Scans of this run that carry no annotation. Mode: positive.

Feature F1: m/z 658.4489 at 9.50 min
MZ = [131.0844, 145.0998, 171.1170, 183.1164, 185.1324, 187.1478, 197.1326, 198.1358, 199.1123, 225.1269, 243.1391, 253.1967, 281.1901, 282.1925]
intensity = [26.3, 21.4, 17.6, 12.5, 15.9, 19.8, 100.0, 16.4, 14.9, 15.1, 18.2, 20.3, 58.2, 13.8]

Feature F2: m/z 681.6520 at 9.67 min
MZ = [100.1109, 364.3593, 365.3587, 381.3836, 382.3874, 621.3052, 645.6298, 646.6332, 647.6317, 663.6376, 664.6468]
intensity = [12.9, 15.5, 6.2, 100.0, 19.2, 4.8, 58.4, 31.5, 8.6, 4.3, 5.5]

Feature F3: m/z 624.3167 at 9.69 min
MZ = [459.2187, 460.2259, 461.2333, 533.2559, 561.2872, 562.2903, 563.2929, 575.2668, 593.2779, 594.2807, 621.3085, 622.0273, 622.3115, 624.3171]
intensity = [1.0, 2.0, 2.4, 2.0, 25.9, 11.2, 2.3, 1.0, 4.0, 1.6, 100.0, 2.8, 53.4, 1.5]

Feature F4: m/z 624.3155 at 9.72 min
MZ = [459.2192, 460.2259, 461.2330, 533.2556, 561.2869, 562.2896, 563.2927, 593.2775, 594.2805, 621.3078, 622.0287, 622.3110, 624.3173]
intensity = [1.0, 1.9, 2.3, 1.7, 24.1, 10.8, 2.2, 3.8, 1.5, 100.0, 10.3, 50.8, 1.6]

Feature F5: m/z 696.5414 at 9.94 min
MZ = [184.0723, 185.0779, 250.2504, 262.2530, 263.2562, 280.2643, 335.2596, 339.2914, 363.2153, 364.2189, 419.2395, 516.4769, 517.4836, 534.4868]
intensity = [33.4, 7.5, 7.2, 100.0, 19.5, 11.6, 7.5, 15.0, 72.2, 9.9, 31.3, 18.2, 7.7, 8.9]

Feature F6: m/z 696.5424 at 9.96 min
MZ = [184.0737, 185.0744, 245.2267, 250.2548, 262.2534, 263.2552, 280.2623, 339.2904, 504.4748, 516.4753, 517.4791, 534.4874, 597.4796, 696.5373]
intensity = [34.5, 6.1, 6.4, 11.1, 100.0, 21.0, 15.0, 25.1, 5.8, 21.2, 5.8, 9.0, 6.2, 10.5]

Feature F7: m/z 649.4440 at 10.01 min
MZ = [315.1925, 316.1967, 317.1992, 335.2573, 336.2591, 357.2364, 371.2200, 372.2228, 646.4758, 647.4824, 649.4437]
intensity = [35.1, 6.4, 0.6, 4.2, 0.6, 0.7, 10.2, 1.6, 1.5, 1.9, 100.0]

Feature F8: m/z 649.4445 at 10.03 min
MZ = [315.1930, 316.1957, 333.2069, 334.2072, 335.2551, 336.2619, 371.2194, 372.2229, 389.2294, 390.2312, 645.4683, 646.4753, 647.4737, 649.4443]
intensity = [25.7, 6.7, 1.7, 2.9, 3.8, 1.4, 8.3, 2.0, 1.6, 1.9, 2.1, 22.3, 8.1, 100.0]

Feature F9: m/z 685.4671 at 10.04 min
MZ = [262.2517, 331.2603, 349.1982, 350.2035, 359.0263, 405.2241, 406.2301, 593.2900, 594.2731, 682.3309, 683.4844, 685.4645]
intensity = [3.2, 3.7, 24.0, 3.4, 3.1, 19.6, 5.2, 3.7, 4.1, 4.8, 6.4, 100.0]

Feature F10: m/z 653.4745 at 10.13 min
MZ = [97.1029, 147.1158, 275.2309, 303.2335, 304.2312, 307.2226, 317.2080, 318.2123, 335.2584, 336.2663, 651.4604, 651.5499, 653.4716]
intensity = [3.4, 3.9, 2.9, 25.2, 11.6, 3.3, 24.7, 5.1, 12.6, 3.5, 100.0, 3.8, 70.7]

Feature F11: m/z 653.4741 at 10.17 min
MZ = [177.0535, 259.2045, 299.2012, 317.1714, 317.2091, 318.2104, 335.2621, 337.2738, 338.2723, 373.1995, 373.2350, 374.2360, 651.4592, 653.4747]
intensity = [1.2, 0.9, 1.1, 4.9, 21.9, 3.5, 2.0, 3.7, 1.1, 2.7, 11.9, 2.7, 46.8, 100.0]

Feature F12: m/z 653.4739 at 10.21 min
MZ = [317.2076, 318.2111, 335.2574, 373.2336, 651.4598, 653.4703]
intensity = [11.0, 1.6, 2.3, 5.4, 100.0, 16.9]

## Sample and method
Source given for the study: food metagenome
MS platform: maXis
Method: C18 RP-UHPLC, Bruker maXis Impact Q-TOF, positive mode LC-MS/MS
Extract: ethanol
Material: food and beverage
Data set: Global Foodomics dataset 3500
